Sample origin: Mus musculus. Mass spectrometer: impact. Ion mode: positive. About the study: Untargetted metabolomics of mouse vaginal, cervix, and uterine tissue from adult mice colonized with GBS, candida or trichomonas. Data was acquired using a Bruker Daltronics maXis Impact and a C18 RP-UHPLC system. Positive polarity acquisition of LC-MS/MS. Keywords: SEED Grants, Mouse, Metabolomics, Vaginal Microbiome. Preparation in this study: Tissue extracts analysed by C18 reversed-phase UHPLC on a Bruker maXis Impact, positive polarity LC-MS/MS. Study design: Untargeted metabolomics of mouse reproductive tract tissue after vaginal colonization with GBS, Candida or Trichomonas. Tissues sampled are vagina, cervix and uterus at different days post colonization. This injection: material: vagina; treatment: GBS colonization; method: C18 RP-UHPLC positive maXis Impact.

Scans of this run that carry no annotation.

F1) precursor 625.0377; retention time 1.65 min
| m/z | rel. int. |
|---|---|
| 622.0296 | 999 |
| 623.0325 | 172 |
| 540.0060 | 103 |
| 477.9885 | 38 |
| 558.0159 | 34 |

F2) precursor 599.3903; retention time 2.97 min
| m/z | rel. int. |
|---|---|
| 599.3906 | 999 |
| 102.0922 | 614 |
| 385.2659 | 366 |
| 216.1232 | 264 |
| 298.2013 | 198 |
| 123.1145 | 164 |
| 184.1669 | 108 |
| 202.1074 | 86 |
| 416.2315 | 86 |
| 386.2686 | 84 |
| 324.2227 | 60 |

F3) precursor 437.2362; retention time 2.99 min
| m/z | rel. int. |
|---|---|
| 437.2349 | 999 |
| 110.0715 | 140 |
| 120.0798 | 96 |
| 84.0836 | 48 |
| 123.1175 | 37 |

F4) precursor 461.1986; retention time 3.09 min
| m/z | rel. int. |
|---|---|
| 461.1994 | 999 |
| 459.1829 | 214 |
| 89.0604 | 16 |
| 133.0858 | 16 |

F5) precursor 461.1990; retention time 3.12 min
| m/z | rel. int. |
|---|---|
| 461.1980 | 999 |
| 459.1831 | 472 |
| 129.1025 | 23 |
| 130.1554 | 23 |

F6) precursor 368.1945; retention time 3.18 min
| m/z | rel. int. |
|---|---|
| 368.1941 | 999 |
| 283.1423 | 155 |
| 297.4872 | 121 |
| 276.4834 | 105 |
| 307.4887 | 69 |
| 306.4890 | 54 |
| 178.1189 | 44 |
| 298.4871 | 42 |

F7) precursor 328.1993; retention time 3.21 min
| m/z | rel. int. |
|---|---|
| 202.1066 | 999 |
| 145.0486 | 548 |
| 123.1167 | 256 |
| 102.0928 | 179 |
| 216.1223 | 160 |
| 228.1186 | 99 |
| 81.0715 | 90 |
| 115.0404 | 86 |
| 203.1091 | 85 |
| 143.0919 | 78 |
| 159.0631 | 66 |
| 227.1387 | 58 |
| 100.0750 | 56 |
| 246.1507 | 52 |
| 162.0764 | 51 |
| 124.1201 | 50 |
| 324.2211 | 44 |
| 146.0540 | 42 |
| 245.1469 | 42 |
| 84.0829 | 40 |
| 101.0230 | 40 |
| 99.0448 | 37 |

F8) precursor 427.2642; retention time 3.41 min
| m/z | rel. int. |
|---|---|
| 216.1214 | 999 |
| 159.0650 | 268 |
| 123.1168 | 177 |
| 115.0404 | 145 |
| 202.1076 | 125 |
| 84.0836 | 57 |
| 242.1380 | 51 |
| 425.2445 | 40 |
| 81.0720 | 35 |
| 217.1205 | 34 |

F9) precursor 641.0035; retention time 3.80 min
| m/z | rel. int. |
|---|---|
| 333.0627 | 999 |
| 602.0201 | 470 |
| 334.0674 | 109 |
| 622.0237 | 56 |
| 120.0811 | 51 |
| 540.0052 | 49 |
| 639.3491 | 47 |
| 518.0039 | 46 |
| 641.0069 | 44 |

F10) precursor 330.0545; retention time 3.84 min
| m/z | rel. int. |
|---|---|
| 156.0773 | 999 |
| 108.0459 | 779 |
| 156.0122 | 475 |
| 92.0489 | 460 |
| 311.0801 | 442 |
| 245.1010 | 406 |
| 230.0424 | 360 |
| 170.0510 | 266 |
| 157.0776 | 217 |
| 248.0553 | 215 |
| 212.0316 | 182 |
| 127.0525 | 178 |
| 202.1094 | 175 |
| 123.1160 | 173 |
| 102.0890 | 147 |
| 324.0813 | 146 |
| 149.0550 | 132 |
| 93.0564 | 119 |
| 214.0852 | 114 |

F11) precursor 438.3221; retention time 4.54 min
| m/z | rel. int. |
|---|---|
| 338.2327 | 999 |
| 438.3230 | 759 |
| 298.2006 | 487 |
| 339.2384 | 305 |
| 195.1370 | 137 |
| 299.2000 | 73 |
| 340.2389 | 69 |
| 338.1805 | 58 |
| 202.1062 | 50 |

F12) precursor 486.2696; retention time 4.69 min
| m/z | rel. int. |
|---|---|
| 486.2727 | 999 |
| 484.2550 | 132 |
| 428.8512 | 63 |
| 135.0643 | 47 |

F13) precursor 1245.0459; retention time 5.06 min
| m/z | rel. int. |
|---|---|
| 567.2044 | 999 |
| 258.1433 | 647 |
| 120.0811 | 526 |
| 568.2083 | 295 |
| 549.1944 | 251 |
| 270.1086 | 249 |
| 698.2457 | 240 |
| 426.2353 | 223 |
| 355.1231 | 215 |
| 213.0878 | 205 |
| 129.1020 | 201 |
| 812.4174 | 200 |
| 554.3317 | 175 |
| 1039.5374 | 175 |
| 155.0724 | 142 |
| 683.3688 | 140 |
| 385.1346 | 133 |
| 1170.5728 | 132 |
| 201.1233 | 125 |
| 406.1670 | 121 |
| 826.3013 | 116 |
| 298.1019 | 112 |

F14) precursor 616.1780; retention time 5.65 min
| m/z | rel. int. |
|---|---|
| 616.1769 | 999 |
| 557.1656 | 303 |
| 558.1658 | 97 |
| 540.0062 | 90 |
| 558.0110 | 60 |
| 614.1829 | 59 |
| 477.9889 | 49 |
| 455.9825 | 34 |
| 559.1663 | 32 |
| 475.9947 | 30 |
| 555.1676 | 24 |
| 331.9528 | 23 |
| 393.9695 | 23 |
| 415.9656 | 19 |
| 498.1524 | 17 |
| 269.9372 | 12 |
| 291.9365 | 12 |
| 413.9728 | 12 |
| 351.9604 | 11 |
| 125.9910 | 10 |
| 311.9474 | 9 |
| 556.1598 | 9 |

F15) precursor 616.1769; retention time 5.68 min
| m/z | rel. int. |
|---|---|
| 616.1766 | 999 |
| 557.1642 | 313 |
| 558.1671 | 133 |
| 614.1821 | 75 |
| 555.1674 | 22 |
| 559.1705 | 20 |
| 540.0035 | 16 |

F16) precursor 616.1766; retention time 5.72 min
| m/z | rel. int. |
|---|---|
| 616.1773 | 999 |
| 557.1639 | 280 |
| 558.1661 | 104 |
| 614.1824 | 65 |
| 559.1699 | 23 |
| 555.1683 | 22 |
| 498.1518 | 9 |

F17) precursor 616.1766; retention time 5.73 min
| m/z | rel. int. |
|---|---|
| 616.1769 | 999 |
| 557.1633 | 338 |
| 558.1658 | 130 |
| 614.1807 | 70 |
| 555.1685 | 27 |
| 559.1691 | 24 |
| 498.1504 | 13 |
| 556.1696 | 11 |

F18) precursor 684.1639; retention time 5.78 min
| m/z | rel. int. |
|---|---|
| 656.1689 | 999 |
| 594.1691 | 510 |
| 521.1400 | 505 |
| 657.1736 | 441 |
| 595.1686 | 239 |
| 437.1944 | 197 |
| 522.1425 | 196 |
| 612.1821 | 148 |
| 654.1706 | 106 |
| 658.1729 | 86 |
| 539.1512 | 86 |
| 613.1796 | 75 |
| 579.1462 | 69 |
| 638.1707 | 65 |
| 523.1400 | 61 |
| 498.1523 | 54 |
| 593.1616 | 49 |
| 438.1992 | 49 |
| 500.1637 | 48 |
| 550.1766 | 47 |
| 519.1498 | 45 |
| 595.1187 | 43 |

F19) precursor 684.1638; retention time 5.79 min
| m/z | rel. int. |
|---|---|
| 656.1663 | 999 |
| 594.1694 | 558 |
| 521.1405 | 475 |
| 657.1709 | 398 |
| 595.1750 | 258 |
| 522.1415 | 217 |
| 437.1952 | 186 |
| 654.1740 | 99 |
| 658.1777 | 88 |
| 612.1827 | 86 |
| 539.1450 | 74 |
| 579.1473 | 64 |
| 638.1608 | 64 |
| 655.1790 | 55 |
| 438.1912 | 54 |
| 596.1771 | 53 |
| 594.1020 | 52 |
| 499.1483 | 51 |
| 498.1521 | 49 |
| 656.0808 | 48 |
| 523.1451 | 41 |
| 613.1877 | 41 |

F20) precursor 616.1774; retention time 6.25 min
| m/z | rel. int. |
|---|---|
| 616.1776 | 999 |
| 557.1635 | 348 |
| 558.1676 | 157 |
| 540.0067 | 84 |
| 614.1792 | 80 |
| 477.9918 | 41 |
| 393.9712 | 38 |
| 413.9722 | 34 |
| 555.1639 | 31 |
| 558.0097 | 30 |
| 559.1733 | 27 |
| 455.9844 | 21 |
| 331.9509 | 19 |
| 475.9924 | 19 |
| 572.1522 | 19 |
| 498.1492 | 16 |
| 415.9718 | 15 |
| 351.9601 | 14 |
| 527.2146 | 13 |
| 184.0725 | 13 |
| 556.1680 | 12 |
| 333.9474 | 11 |

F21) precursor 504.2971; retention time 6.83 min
| m/z | rel. int. |
|---|---|
| 283.2626 | 999 |
| 504.2968 | 312 |
| 284.2664 | 239 |
| 102.0921 | 112 |
| 380.3116 | 66 |

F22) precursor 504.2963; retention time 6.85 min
| m/z | rel. int. |
|---|---|
| 283.2622 | 999 |
| 284.2656 | 217 |
| 504.2967 | 215 |
| 102.0923 | 82 |
| 380.3128 | 60 |

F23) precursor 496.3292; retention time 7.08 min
| m/z | rel. int. |
|---|---|
| 297.2779 | 999 |
| 298.2830 | 134 |
| 184.0707 | 82 |
| 494.5631 | 66 |
| 496.3343 | 44 |

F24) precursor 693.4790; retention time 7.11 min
| m/z | rel. int. |
|---|---|
| 693.4771 | 999 |
| 184.0726 | 686 |
| 185.0781 | 64 |
| 549.4911 | 53 |
| 550.4935 | 43 |
| 288.9183 | 37 |
| 691.4551 | 34 |

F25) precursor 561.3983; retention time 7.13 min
| m/z | rel. int. |
|---|---|
| 561.3978 | 999 |
| 283.2641 | 55 |
| 184.0740 | 12 |
| 288.9199 | 9 |
| 220.9294 | 6 |

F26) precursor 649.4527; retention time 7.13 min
| m/z | rel. int. |
|---|---|
| 649.4504 | 999 |
| 184.0731 | 551 |
| 647.1994 | 199 |
| 647.6949 | 115 |
| 619.1591 | 63 |
| 633.1864 | 51 |
| 604.1733 | 50 |
| 646.3807 | 50 |
| 590.1650 | 47 |
| 618.1733 | 46 |

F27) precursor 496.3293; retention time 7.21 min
| m/z | rel. int. |
|---|---|
| 283.2632 | 999 |
| 297.2778 | 381 |
| 284.2656 | 151 |
| 298.2798 | 109 |
| 496.3349 | 81 |
| 494.5678 | 44 |
| 258.1036 | 42 |
| 184.0711 | 34 |

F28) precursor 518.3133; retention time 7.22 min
| m/z | rel. int. |
|---|---|
| 283.2627 | 999 |
| 297.2800 | 544 |
| 518.3154 | 409 |
| 284.2623 | 183 |
| 116.1079 | 144 |
| 184.0716 | 111 |
| 298.2818 | 110 |

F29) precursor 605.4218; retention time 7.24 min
| m/z | rel. int. |
|---|---|
| 605.4230 | 999 |
| 184.0735 | 230 |
| 311.2926 | 49 |
| 216.1221 | 40 |
| 341.3019 | 36 |
| 425.3196 | 34 |

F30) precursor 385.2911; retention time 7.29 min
| m/z | rel. int. |
|---|---|
| 385.2908 | 999 |
| 283.2626 | 284 |
| 297.2814 | 154 |
| 284.2666 | 55 |

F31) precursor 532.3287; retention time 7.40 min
| m/z | rel. int. |
|---|---|
| 311.2943 | 999 |
| 532.3286 | 337 |
| 312.2960 | 273 |
| 102.0929 | 122 |
| 408.3455 | 76 |

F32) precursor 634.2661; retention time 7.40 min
| m/z | rel. int. |
|---|---|
| 311.2932 | 999 |
| 634.2675 | 469 |
| 510.2825 | 389 |
| 312.2978 | 218 |
| 368.3527 | 149 |
| 204.0289 | 131 |
| 511.2860 | 125 |
| 142.9378 | 55 |
| 369.3551 | 38 |

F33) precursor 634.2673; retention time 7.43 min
| m/z | rel. int. |
|---|---|
| 311.2941 | 999 |
| 634.2657 | 497 |
| 510.2838 | 362 |
| 312.2962 | 271 |
| 204.0290 | 179 |
| 368.3505 | 138 |
| 511.2870 | 112 |
| 184.0717 | 51 |
| 142.9386 | 36 |
| 369.3601 | 34 |
| 512.2815 | 33 |

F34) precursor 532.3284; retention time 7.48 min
| m/z | rel. int. |
|---|---|
| 311.2941 | 999 |
| 532.3284 | 330 |
| 312.2974 | 224 |
| 102.0923 | 110 |
| 408.3445 | 72 |

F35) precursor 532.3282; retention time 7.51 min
| m/z | rel. int. |
|---|---|
| 311.2943 | 999 |
| 532.3280 | 322 |
| 312.2974 | 236 |
| 102.0921 | 138 |
| 408.3438 | 74 |
| 313.3008 | 30 |

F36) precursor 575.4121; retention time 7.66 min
| m/z | rel. int. |
|---|---|
| 575.4130 | 999 |
| 230.0692 | 93 |
| 184.0702 | 50 |
| 515.3136 | 42 |
| 452.3687 | 20 |
| 212.0562 | 19 |

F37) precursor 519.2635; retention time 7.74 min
| m/z | rel. int. |
|---|---|
| 519.2620 | 999 |
| 363.1693 | 104 |
| 307.1071 | 75 |
| 438.3546 | 49 |
| 251.0478 | 47 |
| 364.1734 | 37 |
| 311.2975 | 24 |
| 308.1101 | 19 |
| 419.2382 | 18 |
| 420.2362 | 18 |
| 371.2617 | 16 |
| 362.2568 | 15 |

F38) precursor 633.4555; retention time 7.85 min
| m/z | rel. int. |
|---|---|
| 633.4557 | 999 |
| 311.2935 | 142 |
| 312.2961 | 40 |
| 510.2863 | 39 |
| 184.0734 | 25 |
| 368.3553 | 25 |
| 373.2152 | 17 |
| 204.0285 | 16 |
| 226.9461 | 13 |
| 567.2739 | 12 |
| 369.3503 | 10 |
| 511.2884 | 10 |

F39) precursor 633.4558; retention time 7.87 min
| m/z | rel. int. |
|---|---|
| 633.4564 | 999 |
| 311.2925 | 280 |
| 312.2962 | 95 |
| 510.2879 | 95 |
| 226.9518 | 73 |
| 184.0732 | 29 |
| 511.2853 | 27 |
| 353.2592 | 25 |
| 368.3485 | 25 |

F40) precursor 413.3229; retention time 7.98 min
| m/z | rel. int. |
|---|---|
| 311.2946 | 999 |
| 413.3239 | 255 |
| 312.2976 | 231 |
| 311.2353 | 34 |

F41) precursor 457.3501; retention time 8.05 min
| m/z | rel. int. |
|---|---|
| 457.3500 | 999 |
| 339.3255 | 531 |
| 340.3288 | 108 |
| 85.0312 | 25 |

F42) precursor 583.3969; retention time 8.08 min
| m/z | rel. int. |
|---|---|
| 583.3948 | 999 |
| 519.2724 | 28 |
| 558.0137 | 25 |
| 331.2063 | 21 |
| 519.2388 | 21 |
| 580.3565 | 21 |

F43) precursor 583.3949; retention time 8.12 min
| m/z | rel. int. |
|---|---|
| 583.3958 | 999 |
| 558.0228 | 144 |
| 581.3045 | 66 |
| 519.2620 | 62 |
| 184.0758 | 50 |
| 475.9956 | 49 |

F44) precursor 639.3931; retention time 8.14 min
| m/z | rel. int. |
|---|---|
| 639.3939 | 999 |
| 637.3740 | 139 |
| 184.0739 | 32 |

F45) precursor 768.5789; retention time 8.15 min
| m/z | rel. int. |
|---|---|
| 184.0729 | 999 |
| 625.5208 | 144 |
| 146.9817 | 62 |
| 164.0090 | 60 |
| 767.0121 | 59 |
| 626.5237 | 58 |
| 185.0765 | 55 |
| 709.5202 | 49 |
| 729.4865 | 47 |
| 766.4952 | 41 |
| 765.4883 | 39 |
| 710.5228 | 32 |
| 631.5115 | 31 |

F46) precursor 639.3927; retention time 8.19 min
| m/z | rel. int. |
|---|---|
| 639.3923 | 999 |
| 637.3737 | 160 |
| 184.0738 | 94 |

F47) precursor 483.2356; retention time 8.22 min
| m/z | rel. int. |
|---|---|
| 483.2372 | 999 |
| 142.9379 | 650 |
| 480.5485 | 103 |
| 481.5490 | 68 |
| 160.9496 | 50 |
| 85.0292 | 46 |

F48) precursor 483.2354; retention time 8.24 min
| m/z | rel. int. |
|---|---|
| 483.2366 | 999 |
| 142.9386 | 678 |
| 480.5469 | 110 |
| 184.0758 | 52 |

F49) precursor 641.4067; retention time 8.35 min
| m/z | rel. int. |
|---|---|
| 641.4088 | 999 |
| 639.3945 | 205 |
| 638.3811 | 26 |
| 184.0738 | 15 |
| 255.2296 | 15 |
| 283.2635 | 12 |
| 134.0572 | 11 |

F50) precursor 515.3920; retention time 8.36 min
| m/z | rel. int. |
|---|---|
| 515.3922 | 999 |
| 307.1100 | 25 |
| 363.1653 | 20 |
| 513.2711 | 18 |

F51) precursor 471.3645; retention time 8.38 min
| m/z | rel. int. |
|---|---|
| 471.3645 | 999 |
| 363.1705 | 146 |
| 307.1095 | 140 |
| 251.0438 | 117 |

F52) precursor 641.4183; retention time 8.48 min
| m/z | rel. int. |
|---|---|
| 641.4257 | 999 |
| 639.3919 | 159 |
| 283.2648 | 38 |
| 282.2789 | 30 |
| 255.2285 | 20 |
| 621.4172 | 15 |
| 309.2808 | 14 |
| 284.2653 | 13 |
| 638.3696 | 13 |

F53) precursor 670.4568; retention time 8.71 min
| m/z | rel. int. |
|---|---|
| 670.4561 | 999 |
| 311.2548 | 65 |
| 311.2899 | 27 |
| 283.2628 | 22 |
| 117.0909 | 19 |
| 667.4166 | 18 |
| 389.2514 | 17 |
| 533.4948 | 16 |
| 668.4392 | 15 |
| 175.1317 | 13 |
| 447.2869 | 13 |

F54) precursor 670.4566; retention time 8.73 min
| m/z | rel. int. |
|---|---|
| 670.4540 | 999 |
| 311.2574 | 40 |
| 311.2910 | 34 |
| 283.2594 | 25 |
| 117.0920 | 18 |
| 668.6162 | 16 |
| 667.4144 | 13 |
| 389.2464 | 12 |
| 312.2635 | 11 |
| 668.4437 | 11 |
| 621.4199 | 11 |

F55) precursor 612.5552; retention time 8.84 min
| m/z | rel. int. |
|---|---|
| 283.2613 | 999 |
| 255.2300 | 989 |
| 612.5523 | 340 |
| 256.2339 | 214 |
| 284.2651 | 190 |
| 610.7344 | 103 |
| 311.2894 | 66 |
| 227.2006 | 63 |
| 285.2683 | 40 |

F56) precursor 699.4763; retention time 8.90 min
| m/z | rel. int. |
|---|---|
| 184.0718 | 999 |
| 699.4745 | 676 |
| 337.2709 | 147 |
| 339.2885 | 87 |
| 226.9487 | 57 |
| 311.2526 | 53 |
| 311.2892 | 52 |
| 364.2617 | 37 |

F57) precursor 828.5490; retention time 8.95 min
| m/z | rel. int. |
|---|---|
| 146.9808 | 999 |
| 184.0713 | 916 |
| 645.4835 | 864 |
| 828.5457 | 821 |
| 769.4749 | 674 |
| 646.4865 | 398 |
| 770.4782 | 365 |
| 771.4878 | 297 |
| 647.4934 | 289 |
| 86.0980 | 203 |
| 623.5027 | 176 |
| 648.5028 | 146 |
| 649.5147 | 129 |
| 773.5049 | 129 |
| 772.4943 | 125 |
| 624.5010 | 105 |
| 625.5145 | 93 |
| 164.9889 | 66 |
| 774.5178 | 51 |
| 627.5329 | 44 |
| 513.2316 | 42 |
| 626.5207 | 37 |

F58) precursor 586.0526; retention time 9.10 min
| m/z | rel. int. |
|---|---|
| 586.0503 | 999 |
| 558.0061 | 85 |
| 389.2493 | 70 |

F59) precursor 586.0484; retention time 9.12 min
| m/z | rel. int. |
|---|---|
| 586.0544 | 999 |
| 558.0060 | 142 |

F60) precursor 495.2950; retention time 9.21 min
| m/z | rel. int. |
|---|---|
| 495.2970 | 999 |
| 158.9656 | 27 |
| 226.9539 | 24 |
| 184.0720 | 21 |
| 90.9787 | 17 |
| 184.8888 | 15 |
| 492.5399 | 14 |

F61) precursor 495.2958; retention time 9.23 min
| m/z | rel. int. |
|---|---|
| 495.2943 | 999 |
| 158.9629 | 84 |
| 184.8881 | 70 |
| 226.9519 | 54 |

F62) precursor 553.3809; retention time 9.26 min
| m/z | rel. int. |
|---|---|
| 553.3777 | 999 |
| 550.6248 | 331 |
| 283.2598 | 200 |
| 551.6227 | 200 |
| 255.2309 | 99 |
| 199.1625 | 89 |
| 227.1977 | 71 |
| 551.3387 | 59 |

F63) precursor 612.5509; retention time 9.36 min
| m/z | rel. int. |
|---|---|
| 283.2603 | 999 |
| 255.2287 | 982 |
| 612.5514 | 339 |
| 284.2628 | 205 |
| 256.2326 | 175 |
| 311.2911 | 71 |
| 227.1970 | 40 |
